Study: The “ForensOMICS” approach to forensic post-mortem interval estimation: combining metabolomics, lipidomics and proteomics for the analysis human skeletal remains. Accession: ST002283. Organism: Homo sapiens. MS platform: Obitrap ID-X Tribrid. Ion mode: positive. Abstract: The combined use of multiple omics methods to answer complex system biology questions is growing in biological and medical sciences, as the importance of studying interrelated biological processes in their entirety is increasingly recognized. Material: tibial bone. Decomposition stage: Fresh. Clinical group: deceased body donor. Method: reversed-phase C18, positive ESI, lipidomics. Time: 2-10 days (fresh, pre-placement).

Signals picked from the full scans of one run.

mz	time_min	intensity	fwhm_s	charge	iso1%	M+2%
690.9970	0.04	5.8e5	10	-	-	-
1052.7666	0.18	8.7e5	7	-	-	-
1081.8016	0.18	7.9e5	5	-	-	-
703.5398	0.18	6.9e5	7	-	-	-
1009.7440	0.18	6.4e5	3	-	-	-
717.5227	0.18	6.2e5	7	2	85	-
946.1542	0.18	6.1e5	15	-	-	-
1124.8243	0.22	9.4e5	3	-	-	-
844.5865	0.22	5.6e5	4	-	-	-
1169.8537	0.22	5.4e5	4	1	37	-
466.4111	0.22	5.3e5	4	1	30	-
920.6880	0.23	7.9e5	4	-	-	-
822.5739	0.23	7.3e5	8	-	-	-
508.6609	0.23	6.0e5	2	-	-	-
627.4369	0.29	5.6e5	13	-	-	-
866.0985	0.36	8.2e5	4	-	-	-
713.0106	0.36	7.8e5	5	-	-	-
717.5227	0.36	6.5e5	4	-	-	-
949.7230	0.36	6.3e5	4	-	-	-
627.1025	0.36	5.7e5	6	-	-	-
537.6771	0.37	9.5e5	3	-	-	-
643.4066	0.37	6.9e5	5	-	-	-
478.9755	0.37	6.2e5	3	-	-	-
594.9473	0.37	6.0e5	5	-	-	-
622.4402	0.53	8.7e5	6	-	-	-
612.4272	0.53	7.9e5	5	-	-	-
757.0364	0.53	7.3e5	2	-	-	-
673.4951	0.53	6.7e5	2	-	-	-
629.4700	0.57	5.8e5	6	-	-	-
775.4851	0.57	5.5e5	6	-	-	-
945.6515	0.57	5.5e5	5	-	-	-
687.4328	0.58	8.4e5	5	-	-	-
378.3588	0.61	1.4e6	2	-	-	-
422.3850	0.61	1.0e6	2	1	29	-
466.4110	0.61	9.9e5	2	-	-	-
537.6769	0.61	8.9e5	2	-	-	-
510.4370	0.61	7.6e5	2	-	-	-
536.4038	0.61	7.2e5	2	-	-	-
478.9757	0.61	6.9e5	2	-	-	-
582.0376	0.61	6.7e5	2	-	-	-
506.3936	0.61	6.7e5	2	-	-	-
567.3622	0.61	6.3e5	2	-	-	-
857.5993	0.75	2.2e6	5	1	48	-
1036.7716	0.75	1.3e6	5	-	-	-
901.6254	0.75	1.1e6	9	1	62	-
949.7230	0.75	8.4e5	5	-	-	-
1008.7408	0.75	7.9e5	8	-	-	-
1052.7663	0.75	7.6e5	4	-	-	-
993.7487	0.75	7.0e5	10	-	-	-
945.6519	0.75	6.6e5	4	1	50	-
1184.8453	0.75	6.6e5	4	-	-	-
800.5608	0.76	8.9e5	17	-	-	-
673.4962	0.76	6.3e5	4	-	-	-
569.0695	0.77	5.7e5	13	-	-	-
865.5963	0.81	1.0e6	4	-	-	-
564.0721	0.81	5.9e5	2	-	-	-
592.7544	0.83	1.4e6	27	-	-	-
622.4404	0.83	8.1e5	3	-	-	-
687.9345	0.83	6.3e5	4	-	-	-
523.3363	0.83	6.0e5	7	-	-	-
717.5227	0.89	5.6e5	7	1	46	-
1124.8238	0.98	1.1e6	11	-	-	-
739.5369	0.98	5.6e5	3	-	-	-
509.6995	1.05	6.4e5	6	3	91	-
637.1150	1.05	5.7e5	3	-	-	-
948.7192	1.29	1.2e6	12	-	-	-
902.1265	1.29	1.1e6	3	-	-	-
816.6407	1.29	9.3e5	8	-	-	-
866.0981	1.29	8.0e5	7	-	-	-
728.5886	1.29	7.4e5	3	-	-	-
905.6962	1.29	6.4e5	16	-	-	-
1080.7973	1.36	1.3e6	3	-	-	-
836.5891	1.36	1.3e6	3	-	-	-
727.0257	1.36	1.3e6	3	-	-	-
860.6663	1.36	1.2e6	5	1	63	-
539.0501	1.36	1.2e6	3	-	-	-
1124.8239	1.36	1.2e6	4	1	77	-
844.0853	1.36	1.1e6	3	2	53	-
772.6145	1.36	9.6e5	8	-	-	-
822.5738	1.36	9.0e5	3	-	-	-
731.4591	1.36	8.8e5	3	-	-	-
422.3850	1.36	8.3e5	3	-	-	-
887.6100	1.36	7.4e5	3	2	83	-
528.4068	1.36	6.5e5	16	-	-	-
509.6995	1.36	6.4e5	3	-	-	-
684.5627	1.36	6.2e5	4	1	34	-
646.9707	1.36	6.2e5	3	-	-	-
602.9453	1.36	5.9e5	2	-	-	-
700.5568	1.36	5.9e5	5	-	-	-
656.5304	1.36	5.7e5	3	-	-	-
506.3936	1.36	5.6e5	2	-	-	-
504.3678	1.36	5.4e5	2	-	-	-
866.5995	1.36	5.4e5	3	-	-	-
1169.8527	1.46	8.1e5	4	-	-	-
775.4848	1.52	1.4e6	6	2	92	-
596.3783	1.52	1.1e6	3	3	88	-
863.5363	1.52	9.5e5	6	2	66	-
493.6512	1.52	9.0e5	9	-	-	-
1037.7745	1.52	8.2e5	5	-	-	-
611.0534	1.52	8.1e5	7	3	96	-
